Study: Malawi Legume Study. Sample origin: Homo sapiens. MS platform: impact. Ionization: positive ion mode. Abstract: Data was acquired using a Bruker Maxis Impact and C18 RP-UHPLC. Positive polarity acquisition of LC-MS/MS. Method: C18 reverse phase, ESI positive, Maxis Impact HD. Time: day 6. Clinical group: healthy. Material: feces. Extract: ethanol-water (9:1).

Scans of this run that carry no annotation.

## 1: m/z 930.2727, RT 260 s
133.083 [999] | 930.262 [859]
89.057 [707] | 177.109 [534]
221.133 [261] | 928.765 [208]
124.079 [194] | 117.089 [159]
265.161 [134] | 199.122 [130]

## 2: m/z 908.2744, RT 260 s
133.083 [999] | 177.108 [620]
89.057 [585] | 221.133 [320]
124.077 [252] | 243.147 [226]
265.162 [226] | 87.042 [225]
146.093 [185] | 168.102 [164]

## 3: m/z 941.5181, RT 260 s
133.083 [999] | 941.517 [798]
177.107 [528] | 89.057 [521]
221.136 [271] | 124.078 [238]
131.066 [206] | 938.789 [195]
309.185 [179] | 939.758 [175]

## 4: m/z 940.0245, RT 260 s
133.082 [999] | 89.057 [725]
177.107 [571] | 940.033 [356]
221.132 [287] | 87.042 [255]
265.158 [213] | 243.149 [190]
117.090 [169] | 199.121 [151]

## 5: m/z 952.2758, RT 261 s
133.081 [999] | 952.267 [858]
89.056 [814] | 177.106 [634]
221.131 [343] | 265.157 [304]
950.772 [254] | 950.025 [243]
155.095 [214] | 199.118 [205]

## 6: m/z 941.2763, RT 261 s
133.081 [999] | 89.057 [797]
177.105 [441] | 265.155 [257]
102.063 [243] | 221.132 [226]
87.042 [217] | 243.146 [183]
309.179 [153] | 124.077 [145]

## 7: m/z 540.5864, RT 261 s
133.081 [999] | 89.056 [914]
177.106 [558] | 124.076 [536]
102.064 [459] | 146.089 [358]
80.051 [332] | 155.094 [261]
87.040 [203] | 168.101 [176]

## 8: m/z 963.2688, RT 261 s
133.081 [999] | 963.267 [902]
89.056 [854] | 177.106 [364]
243.142 [262] | 117.087 [249]
87.041 [205] | 144.071 [180]
221.130 [178] | 175.088 [147]

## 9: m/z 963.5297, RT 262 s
133.080 [999] | 177.104 [831]
89.055 [793] | 221.129 [412]
962.015 [318] | 243.143 [300]
265.154 [295] | 961.768 [244]
117.083 [215] | 124.074 [204]

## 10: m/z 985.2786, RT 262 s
985.270 [999] | 133.079 [917]
177.105 [828] | 89.055 [659]
221.131 [359] | 982.788 [238]
983.037 [217] | 265.153 [204]
243.139 [185] | 124.074 [181]

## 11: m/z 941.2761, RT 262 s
89.056 [999] | 133.079 [915]
177.106 [773] | 221.129 [430]
146.089 [324] | 265.153 [303]
102.062 [247] | 199.117 [241]
243.136 [236] | 190.112 [178]

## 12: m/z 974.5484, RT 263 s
89.056 [999] | 133.080 [852]
177.105 [432] | 973.038 [383]
265.153 [271] | 221.131 [260]
117.084 [246] | 972.781 [227]
199.117 [201] | 243.140 [191]

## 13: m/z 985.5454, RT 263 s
133.081 [999] | 89.055 [665]
177.105 [470] | 221.131 [310]
983.779 [234] | 124.075 [186]
265.152 [184] | 131.065 [181]
199.120 [157] | 87.039 [148]

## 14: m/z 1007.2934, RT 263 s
133.080 [999] | 89.056 [953]
1007.293 [845] | 177.105 [682]
1005.784 [428] | 1004.803 [304]
124.077 [255] | 102.062 [233]
265.152 [213] | 1005.314 [193]

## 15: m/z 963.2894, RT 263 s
133.082 [999] | 177.105 [898]
89.054 [486] | 168.100 [303]
254.136 [262] | 234.140 [218]
265.152 [216] | 124.080 [197]
87.040 [191] | 243.147 [191]

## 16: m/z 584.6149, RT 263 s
133.082 [999] | 89.057 [799]
177.108 [683] | 124.077 [503]
146.090 [407] | 102.065 [396]
155.095 [285] | 221.133 [266]
80.052 [232] | 168.103 [224]

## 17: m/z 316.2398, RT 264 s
316.240 [999] | 85.026 [468]
149.056 [286] | 257.169 [118]
144.098 [53] | 155.138 [40]
250.912 [40] | 269.982 [37]
259.896 [36] | 166.068 [32]

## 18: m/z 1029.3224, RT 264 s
89.058 [999] | 1029.309 [815]
133.083 [733] | 177.108 [411]
102.064 [347] | 265.160 [271]
1027.324 [257] | 221.133 [206]
131.068 [192] | 117.088 [179]

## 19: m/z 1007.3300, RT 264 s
89.057 [999] | 133.081 [584]
177.108 [519] | 124.079 [356]
221.141 [340] | 243.147 [315]
199.119 [306] | 87.041 [285]
117.088 [278] | 1005.810 [226]

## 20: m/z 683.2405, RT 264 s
133.084 [999] | 89.058 [833]
177.110 [736] | 124.079 [413]
146.092 [350] | 221.136 [318]
102.066 [247] | 155.098 [244]
168.105 [217] | 87.042 [194]

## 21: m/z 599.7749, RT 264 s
133.084 [999] | 89.058 [853]
177.110 [655] | 124.079 [418]
146.092 [370] | 102.066 [347]
221.135 [282] | 155.097 [223]
80.053 [208] | 87.043 [205]

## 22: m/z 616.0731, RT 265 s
133.084 [999] | 89.058 [940]
177.111 [718] | 146.092 [413]
124.080 [400] | 102.066 [322]
221.136 [255] | 80.052 [222]
166.088 [216] | 168.105 [212]

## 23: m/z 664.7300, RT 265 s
133.084 [999] | 89.059 [688]
177.111 [453] | 124.080 [324]
102.065 [290] | 221.137 [255]
146.092 [236] | 87.042 [235]
155.098 [202] | 168.105 [165]

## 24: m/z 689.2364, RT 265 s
133.084 [999] | 89.058 [869]
177.110 [654] | 124.079 [473]
221.137 [284] | 102.066 [279]
146.092 [269] | 168.105 [216]
80.053 [205] | 87.042 [200]

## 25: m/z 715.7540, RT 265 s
133.085 [999] | 89.059 [980]
177.111 [719] | 124.080 [370]
221.138 [348] | 146.093 [333]
199.125 [246] | 155.099 [237]
166.090 [222] | 168.105 [214]

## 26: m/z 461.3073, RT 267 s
461.307 [999] | 459.310 [154]
458.309 [74] | 370.150 [67]
133.083 [52] | 212.135 [52]
448.469 [51] | 315.143 [46]
400.079 [46] | 459.362 [43]

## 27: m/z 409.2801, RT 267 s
355.253 [999] | 373.264 [589]
337.242 [183] | 133.097 [178]
375.263 [116] | 147.114 [114]
159.116 [103] | 135.115 [102]
356.252 [94] | 81.065 [92]

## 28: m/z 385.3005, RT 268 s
385.301 [999] | 145.101 [169]
129.087 [151] | 161.126 [138]
225.126 [133] | 133.097 [125]
119.084 [112] | 144.005 [112]
163.145 [112] | 205.096 [104]

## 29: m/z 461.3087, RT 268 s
461.309 [999] | 420.973 [98]
429.059 [78] | 279.148 [74]
428.015 [66] | 444.225 [66]
193.967 [64] | 371.031 [60]
317.105 [58] | 401.043 [58]

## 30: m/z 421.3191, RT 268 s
385.301 [999] | 403.309 [495]
386.302 [401] | 404.317 [327]
267.207 [158] | 404.283 [149]
145.097 [142] | 368.290 [136]
367.291 [133] | 331.203 [129]

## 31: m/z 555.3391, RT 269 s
355.254 [999] | 373.266 [962]
89.057 [773] | 177.108 [571]
102.066 [391] | 133.084 [372]
124.078 [323] | 356.255 [295]
374.266 [282] | 80.051 [199]

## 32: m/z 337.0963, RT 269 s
337.098 [999] | 297.146 [188]
290.683 [71] | 296.197 [71]
225.058 [65] | 83.041 [61]
264.117 [61] | 331.214 [60]
295.195 [58] | 219.081 [56]

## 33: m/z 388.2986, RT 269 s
388.295 [999] | 371.254 [781]
353.241 [664] | 311.212 [359]
85.027 [264] | 203.040 [200]
355.252 [182] | 211.139 [156]
144.089 [129] | 373.265 [120]

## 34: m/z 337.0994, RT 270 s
337.099 [999] | 306.159 [115]
233.124 [68] | 170.915 [66]
221.028 [64] | 226.259 [60]
253.265 [58] | 203.098 [55]
311.089 [55] | 299.129 [53]

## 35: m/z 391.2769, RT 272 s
355.258 [999] | 356.261 [228]
373.268 [225] | 213.161 [182]
161.130 [72] | 374.273 [69]
391.282 [63] | 145.098 [63]
357.261 [61] | 147.117 [53]

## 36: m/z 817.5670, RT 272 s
355.257 [999] | 373.267 [546]
356.261 [252] | 817.567 [206]
374.270 [148] | 799.561 [56]
213.161 [51] | 391.277 [48]
337.247 [36] | 245.150 [35]

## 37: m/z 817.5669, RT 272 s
355.257 [999] | 373.267 [613]
356.261 [253] | 817.567 [223]
374.271 [149] | 799.559 [69]
391.279 [43] | 337.247 [43]
800.558 [39] | 357.263 [39]

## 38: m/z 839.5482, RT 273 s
431.269 [999] | 432.273 [265]
839.547 [221] | 355.257 [111]
449.280 [64] | 632.403 [48]
356.261 [45] | 433.275 [39]
373.268 [39] | 465.244 [36]

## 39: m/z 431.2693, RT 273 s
431.270 [999] | 355.259 [101]
356.261 [83] | 411.212 [41]
412.216 [35] | 429.228 [31]
394.210 [20] | 373.270 [18]
357.269 [16] | 213.159 [15]

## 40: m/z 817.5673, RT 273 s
355.257 [999] | 373.268 [659]
356.260 [266] | 817.568 [227]
374.272 [176] | 799.556 [73]
391.277 [63] | 800.567 [46]
337.249 [45] | 213.162 [42]

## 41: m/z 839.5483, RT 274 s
431.270 [999] | 432.273 [265]
839.548 [228] | 355.256 [95]
449.278 [82] | 356.261 [57]
465.247 [42] | 433.277 [39]
373.267 [39] | 632.410 [38]

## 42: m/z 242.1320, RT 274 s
242.132 [999] | 233.123 [830]
224.124 [725] | 215.118 [416]
206.113 [196] | 170.073 [140]
193.037 [126] | 224.176 [102]
157.063 [99] | 183.086 [99]

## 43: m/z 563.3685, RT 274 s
563.368 [999] | 133.083 [118]
89.058 [95] | 177.109 [49]
80.054 [41] | 456.752 [35]
102.067 [33] | 465.235 [31]
124.072 [28] | 221.129 [27]

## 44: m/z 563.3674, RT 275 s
563.369 [999] | 133.083 [134]
177.108 [89] | 124.080 [70]
89.057 [69] | 146.090 [69]
561.284 [47] | 145.018 [44]
300.006 [38] | 411.199 [37]

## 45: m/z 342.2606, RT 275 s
342.259 [999] | 240.230 [295]
163.069 [205] | 283.187 [153]
172.903 [142] | 254.933 [118]
318.114 [114] | 200.151 [104]
124.074 [97] | 176.151 [97]

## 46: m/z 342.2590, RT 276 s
342.258 [999] | 240.230 [592]
85.027 [274] | 146.100 [92]
211.172 [90] | 137.099 [79]
106.031 [74] | 163.079 [74]
313.313 [70] | 182.025 [63]

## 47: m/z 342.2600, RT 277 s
342.259 [999] | 240.226 [399]
85.026 [357] | 283.183 [134]
241.232 [113] | 161.008 [107]
144.095 [104] | 297.964 [89]
97.098 [83] | 181.155 [83]

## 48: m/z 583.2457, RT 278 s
583.247 [999] | 89.057 [401]
297.121 [322] | 133.083 [169]
102.065 [162] | 177.112 [143]
166.089 [140] | 298.119 [110]
80.053 [105] | 146.092 [105]

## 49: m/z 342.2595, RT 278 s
240.229 [999] | 342.256 [966]
241.232 [211] | 85.024 [192]
283.187 [156] | 323.169 [137]
337.823 [114] | 310.883 [111]
326.297 [111] | 330.047 [107]

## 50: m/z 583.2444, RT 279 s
583.247 [999] | 133.083 [316]
297.118 [316] | 89.057 [159]
124.078 [124] | 102.065 [114]
177.109 [101] | 199.128 [93]
80.054 [75] | 299.148 [74]

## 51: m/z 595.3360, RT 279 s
180.099 [999] | 303.168 [672]
573.262 [311] | 133.084 [304]
301.152 [279] | 155.098 [277]
344.163 [266] | 124.076 [247]
343.165 [223] | 177.107 [202]

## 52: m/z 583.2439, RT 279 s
583.243 [999] | 297.120 [655]
133.085 [248] | 146.093 [189]
177.117 [119] | 299.129 [116]
221.134 [115] | 298.126 [115]
89.057 [112] | 330.155 [100]

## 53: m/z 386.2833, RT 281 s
386.282 [999] | 85.028 [204]
183.115 [72] | 137.134 [70]
128.068 [67] | 350.987 [67]
135.075 [65] | 127.066 [60]
346.242 [60] | 86.032 [57]

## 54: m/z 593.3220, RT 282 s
180.100 [999] | 303.167 [676]
124.076 [190] | 344.170 [167]
593.324 [160] | 468.241 [152]
591.307 [135] | 304.165 [130]
343.155 [128] | 301.145 [120]

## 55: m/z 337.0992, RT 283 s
337.099 [999] | 78.042 [74]
332.923 [70] | 304.254 [66]
180.098 [64] | 204.063 [64]
334.132 [61] | 107.086 [57]
81.034 [53] | 291.113 [53]

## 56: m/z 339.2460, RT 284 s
337.097 [999] | 339.245 [430]
132.926 [105] | 301.720 [84]
329.051 [81] | 123.078 [79]
201.080 [76] | 298.169 [76]
189.004 [73] | 224.060 [73]

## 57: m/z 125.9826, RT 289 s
84.958 [999] | 120.981 [155]
81.067 [69] | 85.942 [66]
102.964 [53]

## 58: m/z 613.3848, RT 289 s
383.325 [999] | 384.325 [759]
355.327 [339] | 89.058 [332]
365.315 [276] | 413.230 [263]
161.129 [246] | 577.371 [246]
133.084 [217] | 159.027 [204]

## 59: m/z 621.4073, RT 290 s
621.407 [999] | 539.996 [236]
413.971 [128] | 245.932 [116]
393.966 [116] | 477.981 [114]
177.105 [92] | 455.975 [88]
287.943 [87] | 415.968 [76]

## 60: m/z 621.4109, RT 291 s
621.410 [999] | 539.997 [145]
558.007 [81] | 475.984 [60]
245.934 [57] | 413.968 [56]
247.929 [54] | 455.975 [53]
133.086 [47] | 477.984 [44]

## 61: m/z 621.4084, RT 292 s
621.408 [999] | 539.996 [92]
558.005 [55] | 246.920 [47]
477.982 [47] | 287.945 [45]
245.932 [45] | 89.060 [41]
413.970 [40] | 269.940 [38]

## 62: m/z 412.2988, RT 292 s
412.302 [999] | 85.027 [341]
123.116 [219] | 410.298 [205]
144.098 [117] | 304.895 [103]
158.035 [100] | 361.116 [100]
334.880 [94] | 331.183 [86]

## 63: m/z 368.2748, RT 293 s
368.273 [999] | 85.024 [451]
359.254 [128] | 199.091 [105]
366.267 [91] | 183.030 [88]
293.025 [88] | 253.981 [82]
137.026 [79] | 109.100 [77]

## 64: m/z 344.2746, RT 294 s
344.276 [999] | 85.028 [384]
163.074 [185] | 285.203 [175]
342.252 [156] | 86.029 [139]
236.938 [87] | 96.087 [83]
189.107 [73] | 181.077 [68]

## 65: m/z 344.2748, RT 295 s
344.274 [999] | 85.027 [451]
285.203 [96] | 163.077 [38]
86.029 [31] | 144.100 [31]
302.997 [30] | 342.259 [30]
229.141 [27] | 321.340 [27]

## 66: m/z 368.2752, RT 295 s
368.277 [999] | 85.027 [292]
81.068 [79] | 154.020 [63]
91.051 [61] | 270.127 [61]
326.025 [61] | 196.893 [57]
193.009 [52] | 300.132 [50]

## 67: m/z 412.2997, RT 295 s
412.300 [999] | 85.027 [209]
271.222 [178] | 410.321 [150]
410.273 [142] | 388.879 [134]
237.002 [129] | 144.101 [108]
324.926 [98] | 133.100 [77]

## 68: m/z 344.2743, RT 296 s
344.275 [999] | 85.027 [435]
285.202 [116] | 342.258 [57]
325.262 [28] | 240.226 [27]
123.115 [25] | 321.033 [25]
280.325 [24] | 214.005 [23]

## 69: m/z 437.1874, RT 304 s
437.188 [999] | 180.964 [36]
433.497 [30] | 431.134 [29]
399.052 [27] | 417.186 [27]
432.517 [27] | 371.178 [26]
366.966 [25] | 264.864 [25]

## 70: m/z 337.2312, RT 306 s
337.228 [999] | 252.922 [480]
258.103 [402] | 276.130 [402]
216.019 [389] | 166.869 [376]
206.092 [363] | 318.136 [363]
272.096 [350] | 147.114 [337]

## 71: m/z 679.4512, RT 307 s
679.448 [999] | 133.087 [101]
177.114 [61] | 195.231 [36]
533.885 [33] | 89.063 [30]
297.082 [29] | 90.061 [26]
630.837 [26] | 174.992 [25]

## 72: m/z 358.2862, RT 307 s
358.288 [999] | 85.028 [300]
299.218 [140] | 297.207 [134]
145.100 [106] | 356.279 [106]
342.256 [103] | 95.082 [100]
198.097 [94] | 216.203 [91]

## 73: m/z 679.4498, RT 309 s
679.448 [999] | 538.523 [33]
549.636 [16] | 290.959 [15]
676.500 [15] | 435.067 [14]
514.160 [14] | 417.836 [13]
482.853 [13] | 226.974 [13]

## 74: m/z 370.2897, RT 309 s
370.289 [999] | 368.269 [511]
85.027 [421] | 95.092 [104]
86.033 [99] | 183.027 [94]
110.067 [84] | 191.012 [84]
226.870 [79] | 130.998 [74]

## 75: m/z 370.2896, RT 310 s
370.290 [999] | 85.026 [521]
191.179 [162] | 368.274 [155]
311.219 [136] | 144.097 [133]
97.099 [114] | 115.014 [95]
250.122 [86] | 234.914 [78]

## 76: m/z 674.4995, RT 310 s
177.116 [999] | 653.242 [925]
260.006 [796] | 387.219 [796]
587.372 [759] | 232.124 [740]
674.491 [721] | 571.883 [684]
672.508 [684] | 283.151 [647]

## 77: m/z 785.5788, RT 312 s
357.274 [999] | 358.277 [264]
375.283 [129] | 339.264 [43]
359.284 [39] | 275.196 [35]
195.137 [33] | 376.288 [30]
135.116 [28] | 181.121 [27]

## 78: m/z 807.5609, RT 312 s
415.276 [999] | 416.280 [235]
433.286 [212] | 357.274 [208]
449.248 [67] | 787.512 [56]
434.289 [51] | 431.241 [49]
807.569 [45] | 327.022 [32]

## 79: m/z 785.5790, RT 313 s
357.274 [999] | 358.277 [330]
375.281 [133] | 175.148 [85]
289.215 [77] | 247.161 [74]
161.129 [69] | 149.131 [68]
181.118 [67] | 243.165 [55]

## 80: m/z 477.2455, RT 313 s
449.252 [999] | 431.239 [453]
450.249 [430] | 467.262 [248]
468.264 [225] | 413.239 [155]
376.137 [129] | 382.757 [122]
302.142 [116] | 289.020 [109]

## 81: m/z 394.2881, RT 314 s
394.289 [999] | 85.025 [324]
392.275 [276] | 315.105 [90]
111.049 [88] | 337.193 [82]
121.063 [77] | 191.176 [72]
254.922 [72] | 347.100 [70]

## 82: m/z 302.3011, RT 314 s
302.300 [999] | 267.929 [103]
272.068 [83] | 227.213 [79]
81.032 [72] | 154.091 [70]
267.963 [70] | 201.093 [66]
216.094 [64] | 130.088 [61]

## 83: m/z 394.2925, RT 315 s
394.291 [999] | 392.276 [358]
386.982 [93] | 310.151 [91]
93.065 [86] | 379.069 [84]
244.133 [79] | 134.068 [74]
261.241 [72] | 85.032 [67]

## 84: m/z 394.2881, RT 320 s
394.290 [999] | 140.011 [107]
289.081 [107] | 107.086 [104]
377.258 [96] | 302.960 [93]
368.003 [93] | 81.067 [85]
241.026 [85] | 283.914 [85]

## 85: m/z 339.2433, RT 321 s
337.097 [999] | 339.246 [208]
337.222 [83] | 337.030 [81]
323.938 [72] | 319.191 [63]
193.029 [62] | 317.110 [62]
329.993 [60] | 284.136 [56]

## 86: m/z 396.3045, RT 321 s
396.305 [999] | 394.289 [897]
85.027 [386] | 157.045 [122]
86.031 [111] | 379.191 [81]
251.145 [75] | 200.128 [70]
142.939 [68] | 149.013 [68]

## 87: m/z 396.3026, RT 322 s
396.304 [999] | 394.288 [415]
85.027 [258] | 133.098 [55]
375.147 [51] | 316.095 [50]
357.072 [47] | 288.879 [44]
359.913 [44] | 371.129 [44]

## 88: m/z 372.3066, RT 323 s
370.292 [999] | 85.026 [378]
336.285 [245] | 372.301 [202]
306.281 [129] | 355.297 [94]
311.215 [82] | 354.307 [75]
144.100 [71] | 264.261 [66]

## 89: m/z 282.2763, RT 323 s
282.276 [999] | 247.232 [182]
253.148 [113] | 175.090 [105]
222.203 [97] | 111.115 [94]
119.032 [91] | 258.163 [91]
262.994 [91] | 83.049 [88]

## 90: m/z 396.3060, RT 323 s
396.309 [999] | 394.288 [506]
85.026 [490] | 394.185 [87]
95.086 [75] | 121.103 [69]
342.381 [61] | 350.034 [61]
335.144 [57] | 188.099 [55]

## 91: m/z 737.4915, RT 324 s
737.492 [999] | 699.512 [47]
184.073 [45] | 296.237 [44]
621.337 [44] | 437.185 [42]
277.071 [38] | 327.020 [37]
688.576 [37] | 690.009 [37]

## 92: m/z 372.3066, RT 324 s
370.290 [999] | 85.027 [334]
336.285 [189] | 354.290 [102]
306.279 [100] | 311.217 [100]
86.030 [60] | 123.116 [47]
222.973 [46] | 337.287 [42]

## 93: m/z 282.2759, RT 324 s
282.276 [999] | 264.263 [140]
252.267 [121] | 135.123 [47]
190.964 [47] | 80.948 [35]
122.072 [35] | 197.013 [34]
174.096 [32] | 123.115 [30]

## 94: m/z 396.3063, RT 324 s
396.306 [999] | 85.028 [399]
394.285 [382] | 299.009 [83]
147.112 [81] | 217.021 [74]
319.102 [74] | 148.113 [68]
336.974 [68] | 178.077 [64]

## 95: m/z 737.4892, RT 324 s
737.491 [999] | 299.251 [30]
220.966 [27] | 636.249 [25]
215.134 [23] | 331.201 [23]
693.248 [23] | 185.042 [23]
309.167 [23] | 588.415 [22]

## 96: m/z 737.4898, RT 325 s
737.490 [999] | 499.479 [21]
679.417 [19] | 735.502 [19]
556.981 [19] | 735.104 [18]
380.243 [17] | 107.965 [16]
649.923 [16] | 675.880 [16]

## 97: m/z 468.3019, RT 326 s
184.071 [999] | 104.106 [856]
468.308 [720] | 266.985 [156]
450.286 [136] | 427.673 [123]
406.902 [120] | 466.338 [120]
354.887 [94] | 458.952 [91]

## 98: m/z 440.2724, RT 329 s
299.255 [999] | 440.269 [616]
300.262 [257] | 438.314 [230]
422.265 [187] | 379.215 [146]
155.007 [74] | 436.523 [71]
297.238 [67] | 95.084 [65]

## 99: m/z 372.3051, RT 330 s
372.308 [999] | 370.294 [846]
85.026 [409] | 336.289 [228]
354.299 [183] | 264.259 [102]
338.300 [87] | 306.277 [85]
357.425 [83] | 229.217 [81]

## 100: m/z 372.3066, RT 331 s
372.307 [999] | 370.292 [381]
85.027 [266] | 354.298 [183]
211.207 [77] | 336.287 [67]
356.312 [56] | 356.349 [56]
212.204 [46] | 337.285 [44]
